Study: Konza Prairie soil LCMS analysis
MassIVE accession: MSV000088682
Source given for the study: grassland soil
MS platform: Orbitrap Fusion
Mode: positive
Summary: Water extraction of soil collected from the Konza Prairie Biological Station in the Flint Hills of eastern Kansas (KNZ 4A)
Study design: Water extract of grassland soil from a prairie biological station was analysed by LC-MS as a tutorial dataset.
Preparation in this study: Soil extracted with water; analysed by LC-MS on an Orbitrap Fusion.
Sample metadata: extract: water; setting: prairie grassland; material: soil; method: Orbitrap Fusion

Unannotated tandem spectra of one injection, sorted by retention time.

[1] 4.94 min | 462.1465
429.044/4  361.685/4  359.707/4  358.849/100  358.055/2  343.066/3  340.973/48  340.204/2  324.978/8  224.909/8  223.058/4  166.851/14  148.866/21  91.099/15  72.893/9

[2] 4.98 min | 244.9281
216.814/36  213.069/25  206.068/26  199.040/69  190.845/46  184.959/26  180.931/32  176.818/37  172.962/41  164.968/31  158.944/100  157.069/24  154.876/32  146.845/31  143.939/58  140.164/33  102.963/36  100.983/25

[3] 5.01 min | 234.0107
223.953/25  216.973/20  206.032/88  188.010/17  180.020/30  172.814/36  161.921/100  158.984/38  155.006/30  131.999/23  129.935/97  129.070/16  114.014/48  111.889/84  111.119/23  102.895/20  85.896/27  84.867/47

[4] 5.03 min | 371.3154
352.882/17  326.687/27  298.976/16  290.826/16  287.920/12  284.962/100  280.875/13  266.991/18  246.847/19  228.885/17  213.005/12  210.881/14  147.008/38  128.967/48  111.016/75  101.021/43  91.024/26  72.997/33

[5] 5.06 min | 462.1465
429.058/3  358.849/100  342.881/7  340.960/41  324.975/11  225.046/9  223.011/5  166.902/7  148.959/18  90.876/12  72.929/10

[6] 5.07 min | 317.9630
300.072/22  286.920/20  285.937/39  268.017/20  258.884/64  257.991/20  256.977/21  246.081/21  241.109/26  237.878/21  232.144/18  227.919/25  223.871/41  222.836/20  221.109/19  205.916/100  204.850/38  172.804/21

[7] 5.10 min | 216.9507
198.892/10  190.839/53  190.122/6  188.998/21  171.060/28  160.998/11  154.988/40  140.841/7  136.971/49  136.160/8  128.873/9  121.032/7  118.937/100  108.887/6  105.025/7  100.903/49  90.998/16  84.887/29

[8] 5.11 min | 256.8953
243.015/41  239.021/54  230.910/30  228.810/100  222.023/54  220.820/46  215.129/29  210.788/51  196.827/29  176.797/43  170.962/27  162.980/60  147.010/27  145.024/38  143.164/35  132.986/30  109.066/28  82.956/27

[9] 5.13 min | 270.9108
256.710/100  246.800/23  239.028/22  234.960/32  228.815/35  225.016/36  221.060/29  210.758/19  208.834/45  206.969/33  205.024/18  194.889/17  189.001/24  180.952/17  174.947/18  162.868/55  158.856/26  147.086/34

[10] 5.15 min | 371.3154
326.667/18  310.921/14  308.884/21  298.926/18  290.897/17  284.998/83  281.037/19  214.789/16  210.968/15  204.803/18  146.954/69  129.078/100  110.979/78  101.026/51  90.952/56  72.890/45  71.033/20  56.983/19

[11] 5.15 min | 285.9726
269.235/23  268.082/68  258.070/19  253.739/27  251.258/38  249.838/39  224.062/19  214.969/19  206.060/72  187.027/28  162.982/31  158.887/25  151.115/26  120.963/24  102.936/30  95.036/19  84.900/100  80.876/20

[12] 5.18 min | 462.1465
429.016/2  358.882/100  342.888/3  340.952/40  324.934/6  225.016/8  222.964/4  166.853/12  148.950/15  90.907/11  72.995/7
